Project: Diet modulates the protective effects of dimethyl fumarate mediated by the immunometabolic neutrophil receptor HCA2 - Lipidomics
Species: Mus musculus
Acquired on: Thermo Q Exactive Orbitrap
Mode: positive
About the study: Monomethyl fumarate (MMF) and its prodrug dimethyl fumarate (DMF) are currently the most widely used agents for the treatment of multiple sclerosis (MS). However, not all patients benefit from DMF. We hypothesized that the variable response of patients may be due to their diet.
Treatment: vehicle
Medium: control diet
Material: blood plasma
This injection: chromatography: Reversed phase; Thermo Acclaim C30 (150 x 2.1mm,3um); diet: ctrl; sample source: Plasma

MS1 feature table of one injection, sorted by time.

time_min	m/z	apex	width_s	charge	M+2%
19.96	958.7849	3.1e6	25	1	-
19.96	650.5215	2.3e6	22	-	-
19.96	1027.7723	1.8e6	14	1	-
19.96	871.8282	1.5e6	22	-	-
19.96	1741.4363	9.1e5	19	-	-
20.01	647.5020	1.1e7	11	1	-
20.01	1773.4874	1.0e7	22	1	-
20.01	1854.4711	7.3e6	11	1	-
20.01	1824.5088	7.1e6	11	-	-
20.01	1849.5222	6.3e6	11	1	-
20.01	962.7939	4.8e6	14	1	-
20.01	967.7138	4.6e6	14	1	102
20.01	1880.4892	4.0e6	14	1	77
20.01	1875.5373	3.7e6	14	1	83
20.01	943.6995	3.7e6	27	-	-
20.01	988.8063	3.3e6	14	1	-
20.01	871.8453	3.1e6	22	-	-
20.01	912.7747	3.0e6	22	-	-
20.01	987.8122	2.3e6	14	-	-
20.01	1019.7276	2.1e6	14	1	-
20.01	1906.5009	1.0e6	30	-	-
20.01	535.4713	8.6e5	16	-	-
20.06	891.6819	4.2e6	27	-	-
20.06	806.7216	2.4e6	22	1	-
20.06	837.6932	1.8e6	14	1	-
20.06	1123.9126	6.7e5	27	-	-
20.06	1080.6751	5.2e5	19	-	-
20.10	863.7091	9.5e6	14	1	-
20.10	1793.4612	2.3e6	11	1	-
20.10	1716.4261	2.2e6	11	-	-
20.10	984.7978	1.5e6	22	-	-
20.10	1766.4419	1.5e6	16	1	-
20.10	1718.4359	1.1e6	16	-	-
20.15	978.7580	9.3e6	19	-	-
20.15	889.7252	8.5e6	11	1	-
20.15	1003.7704	7.5e6	14	1	-
20.15	1075.9137	3.3e6	16	1	-
20.15	1768.4544	2.7e6	19	1	-
20.15	939.7393	2.6e6	16	1	-
20.15	1742.4422	2.5e6	11	1	86
20.15	587.5023	2.1e6	16	1	-
20.15	913.7242	2.0e6	25	1	-
20.15	1763.5018	1.5e6	16	1	-
20.15	1738.4899	1.4e6	14	-	-
20.15	841.7261	1.4e6	11	-	-
20.15	562.4902	1.0e6	11	-	-
20.15	1789.5135	9.4e5	16	-	-
20.19	1827.5323	9.9e6	14	1	-
20.19	943.7130	5.8e6	11	-	-
20.19	964.8065	5.7e6	14	1	36
20.19	1001.8252	3.8e6	16	-	-
20.19	1858.4971	3.0e6	19	1	-
20.19	1884.5111	2.2e6	11	-	-
20.24	1705.4298	9.5e6	8	-	-
20.24	521.4554	8.7e6	11	1	-
20.24	799.6777	6.8e6	11	1	-
20.24	1699.4753	5.4e6	11	1	-
20.24	995.7293	3.3e6	14	1	-
20.24	1049.8962	2.9e6	19	1	-
20.28	1649.4565	7.1e6	14	1	72
20.28	960.7997	5.8e6	14	-	-
20.28	1050.8473	1.4e6	11	-	-
20.33	1024.8301	1.0e7	11	1	-
20.33	523.4716	6.2e6	14	1	-
20.37	872.6564	1.0e7	11	-	-
20.37	915.7973	5.5e6	11	1	-
20.37	872.9094	5.4e6	13	-	-
20.37	837.7328	4.0e6	13	-	-
20.37	920.7179	2.7e6	27	-	-
20.42	940.8064	5.2e6	24	-	-
20.42	893.7008	4.9e6	16	1	-
20.42	945.7137	4.7e6	19	1	-
20.42	1885.5159	1.4e6	27	-	-
20.46	1829.5476	8.7e6	27	1	-
20.46	1853.5444	2.9e6	35	1	-
20.46	1881.5773	1.4e6	11	-	-
20.51	1835.5066	9.0e6	19	1	-
20.51	1860.5134	3.6e6	19	1	-
20.51	915.7421	1.7e6	24	-	-
20.55	587.5028	8.1e6	11	1	-
20.55	563.5029	7.6e6	10	1	-
20.55	1721.4630	7.5e6	10	1	-
20.55	1746.4731	7.4e6	10	1	74
20.55	979.7698	6.6e6	32	1	-
20.55	561.4869	6.0e6	13	1	-
20.55	808.7395	5.9e6	10	1	-
20.55	839.7096	5.6e6	10	1	-
20.55	1771.4769	3.2e6	19	-	-
20.55	590.5219	2.5e6	13	-	-
20.55	537.4875	1.8e6	11	-	-
20.55	941.7559	1.6e6	13	-	-
20.60	1077.9292	7.6e6	18	1	-
20.60	1772.4866	7.0e6	13	1	-
20.60	1767.5349	6.0e6	13	1	67
20.60	1793.5495	4.3e6	11	-	-
20.60	919.7105	4.1e6	29	-	-
20.60	965.8294	3.6e6	42	-	-
20.60	1026.8439	3.4e6	24	1	-
20.60	1798.4997	3.3e6	10	-	-
20.60	971.7275	3.1e6	27	1	-
20.64	651.5340	8.1e6	18	1	20
20.64	1051.9128	6.9e6	26	1	30
20.64	962.8160	6.0e6	18	-	-
20.64	981.7876	3.5e6	29	-	-
20.64	954.8292	3.3e6	13	-	-
20.64	941.8151	2.2e6	21	-	-
20.64	917.7557	2.1e6	11	-	-
20.64	615.5334	1.1e6	11	-	-
20.68	827.7103	9.4e6	10	-	-
20.68	831.7427	7.6e6	18	-	-
20.73	796.7370	7.4e6	15	1	-
20.77	916.8109	1.1e7	13	1	-
20.77	849.6895	5.2e6	13	-	-
20.77	1834.5835	4.3e6	18	1	-
20.81	874.9011	1.0e7	10	-	-
20.81	942.8258	4.0e6	13	-	-
20.85	895.7170	5.3e6	18	1	-
20.85	948.7338	3.9e6	15	-	-
20.89	1814.5340	7.4e6	13	1	84
20.89	1002.8450	6.9e6	34	1	-
20.89	1719.5323	6.2e6	21	1	68
20.89	1745.5529	6.2e6	8	-	-
20.89	1747.5640	3.2e6	13	-	-
20.94	810.7548	9.2e6	11	1	-
20.94	591.5342	8.5e6	11	1	-
20.94	1752.5155	5.5e6	11	-	-
20.94	964.8336	5.4e6	21	-	-
20.94	1773.5736	4.5e6	11	-	-
20.98	919.7718	8.6e6	11	-	-
20.98	1065.9323	4.7e6	13	-	-
20.98	945.7900	2.3e6	16	-	-
21.03	858.7917	7.4e6	10	-	-
21.03	702.6184	5.4e6	11	-	-
21.03	561.5241	4.3e6	8	-	-
21.03	1817.5489	3.3e6	21	-	-
21.03	841.7628	2.7e6	10	-	-
21.03	339.2888	1.2e6	21	-	-
21.08	903.9136	5.7e6	10	-	-
21.08	1553.3270	4.7e6	10	-	-
21.08	1812.6041	4.4e6	16	-	-
21.08	1749.5745	1.9e6	13	-	-
21.12	885.7904	8.1e6	13	-	-
21.12	949.7470	4.8e6	10	-	-
21.12	897.7329	3.3e6	16	-	-
21.12	632.5695	2.9e6	10	-	-
21.16	1523.3709	1.1e7	11	1	41
21.16	669.5579	6.5e6	8	1	-
21.16	1079.9457	6.2e6	27	1	-
21.16	829.7267	4.1e6	11	-	-
21.16	966.8442	3.7e6	32	1	-
21.16	911.8035	3.3e6	21	-	-
21.21	1554.3366	9.9e6	13	1	-
21.21	591.5349	8.2e6	13	-	-
21.21	828.7819	1.5e6	14	-	-
21.25	287.2729	8.4e6	16	-	-
21.25	1346.1777	7.7e6	11	1	-
21.25	617.5491	5.2e6	21	1	-
21.25	313.2885	4.5e6	28	-	-
21.25	273.2573	4.1e6	11	1	-
21.25	341.0472	4.0e6	11	-	-
21.25	305.2471	3.0e6	17	-	-
21.25	299.2730	2.7e6	25	-	-
21.25	1053.9305	2.2e6	27	1	-
21.25	261.2572	1.6e6	25	-	-
21.30	838.7865	9.0e6	14	1	16
21.30	921.7894	7.6e6	14	1	-
21.30	981.8674	6.2e6	32	-	-
21.30	869.7587	4.1e6	11	1	-
21.30	2714.3256	3.0e6	11	1	59
21.30	897.7775	2.6e6	24	-	-
21.30	381.3511	1.2e6	11	-	-
21.30	255.2100	1.1e6	22	-	-
21.34	561.5237	7.1e6	11	1	-
21.34	537.5242	6.1e6	11	1	-
21.34	968.8643	5.1e6	19	1	-
21.34	865.7629	3.4e6	11	-	-
21.34	948.8082	2.7e6	11	-	-
21.34	645.5826	1.3e6	25	-	-
21.34	593.5491	1.2e6	25	-	-
21.34	985.8225	1.2e6	11	-	-
21.39	961.8186	1.0e7	11	1	-
21.39	1556.3554	8.9e6	8	-	-
21.39	1552.4060	8.5e6	11	-	-
21.39	1577.4147	6.2e6	17	-	-
21.39	945.8595	4.6e6	8	-	-
21.39	678.6201	2.8e6	14	-	-
21.39	1006.8783	2.7e6	35	-	-
21.39	600.5070	1.7e6	19	-	-
21.43	857.7569	9.5e6	11	-	-
21.43	676.6103	6.6e6	11	-	-
21.43	912.8371	3.3e6	14	1	-
21.43	587.5392	1.9e6	27	-	-
21.48	1294.1448	8.7e6	14	-	-
21.48	1943.7236	7.0e6	14	1	-
21.48	1988.7888	4.3e6	14	-	-
21.48	327.3040	3.0e6	14	-	-
21.48	301.2884	1.8e6	28	-	-
21.53	1316.0429	1.1e7	8	-	-
21.53	287.2728	8.8e6	14	-	-
21.53	1272.1627	7.2e6	11	1	-
